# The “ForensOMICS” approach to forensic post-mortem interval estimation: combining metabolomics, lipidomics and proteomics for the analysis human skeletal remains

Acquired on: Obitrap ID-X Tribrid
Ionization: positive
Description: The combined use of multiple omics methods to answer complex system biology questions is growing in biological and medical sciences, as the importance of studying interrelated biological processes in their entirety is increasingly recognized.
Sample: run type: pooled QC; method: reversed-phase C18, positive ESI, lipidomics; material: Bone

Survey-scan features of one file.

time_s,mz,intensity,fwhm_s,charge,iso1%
634,932.139,7.2e5,25,-,-
634,923.811,7.1e5,13,-,-
635,764.676,1.4e6,9,-,-
635,837.738,2.0e6,9,-,-
635,948.825,1.5e6,8,1,69
635,921.798,1.5e6,9,1,78
635,1082.325,8.6e5,4,-,-
635,791.697,7.7e5,7,-,-
635,1098.801,5.0e5,10,-,-
636,925.748,5.6e5,11,-,-
636,553.022,5.5e5,8,-,-
637,550.922,5.5e5,16,-,-
637,920.791,1.8e6,9,-,-
637,790.692,1.1e6,9,-,-
637,968.827,1.0e6,20,-,-
637,966.813,7.5e5,14,1,90
637,910.628,5.0e5,11,-,-
638,878.782,1.1e6,12,1,51
638,665.799,9.4e5,8,-,-
638,641.779,6.8e5,6,-,-
638,788.678,1.9e6,6,1,57
638,867.706,1.4e6,10,1,52
638,685.557,9.0e5,5,1,51
638,986.838,8.5e5,24,-,-
639,816.709,6.6e5,8,1,59
639,968.669,5.9e5,11,-,-
639,727.529,5.8e5,6,-,-
641,652.662,9.5e5,4,1,60
642,814.694,1.1e6,6,1,56
642,552.688,8.8e5,15,-,-
642,614.450,5.5e5,12,-,-
643,904.797,1.3e6,13,-,-
643,887.732,9.9e5,10,-,-
643,955.737,6.7e5,12,-,-
643,504.703,4.8e5,10,-,-
644,929.722,7.4e5,14,-,-
644,989.679,6.7e5,29,-,-
644,732.463,6.3e5,26,-,-
645,554.394,8.4e5,3,-,-
645,664.662,1.1e6,6,1,50
645,912.811,8.4e5,9,-,-
645,700.627,5.6e5,5,-,-
645,971.847,5.2e5,25,-,-
645,613.097,5.0e5,12,-,-
646,905.802,8.8e5,13,-,-
646,950.839,6.8e5,23,1,77
646,666.469,6.1e5,13,-,-
646,920.741,1.4e6,14,-,-
646,976.854,7.7e5,18,-,-
646,930.814,5.9e5,19,1,93
646,611.389,5.6e5,21,-,-
646,644.411,5.1e5,7,-,-
646,524.454,5.0e5,24,-,-
646,452.360,4.8e5,16,-,-
647,894.725,1.8e6,15,-,-
647,567.028,1.0e6,7,-,-
647,750.662,9.2e5,5,1,45
647,724.647,7.6e5,7,1,49
647,577.368,6.2e5,32,-,-
647,695.483,5.6e5,11,-,-
647,990.867,4.9e5,14,-,-
647,985.826,5.2e5,17,-,-
649,854.744,5.3e5,9,-,-
649,622.775,4.9e5,30,-,-
649,601.520,5.2e5,14,-,-
649,761.549,5.2e5,6,-,-
651,868.760,5.3e5,3,-,-
652,713.665,9.6e5,4,-,-
652,1156.345,9.5e5,4,1,114
652,989.859,8.7e5,9,-,-
653,988.855,1.8e6,14,-,-
653,712.661,1.7e6,4,-,-
653,369.353,1.3e6,6,-,-
653,666.133,1.1e6,21,-,-
653,965.781,7.1e5,16,1,54
653,845.089,7.0e5,5,-,-
653,598.421,6.1e5,3,-,-
653,907.565,5.8e5,6,-,-
653,977.858,5.3e5,20,-,-
653,862.675,5.2e5,25,-,-
653,689.586,4.9e5,4,-,-
653,642.448,4.8e5,15,-,-
654,649.594,8.2e5,6,1,45
654,680.808,6.4e5,7,-,-
654,613.097,4.8e5,4,-,-
655,665.588,5.3e5,5,-,-
656,873.755,5.5e5,12,-,-
656,596.379,8.0e5,5,-,-
656,508.662,6.9e5,20,-,-
656,902.783,4.8e5,14,-,-
657,895.813,1.6e6,14,-,-
657,867.785,1.6e6,18,-,-
657,910.126,1.2e6,6,-,-
657,710.646,1.2e6,6,1,50
657,972.859,1.2e6,3,1,49
657,624.958,1.0e6,4,-,-
657,673.497,7.8e5,8,-,-
657,842.027,7.6e5,4,-,-
657,636.667,7.6e5,3,-,-
657,969.831,7.1e5,30,-,-
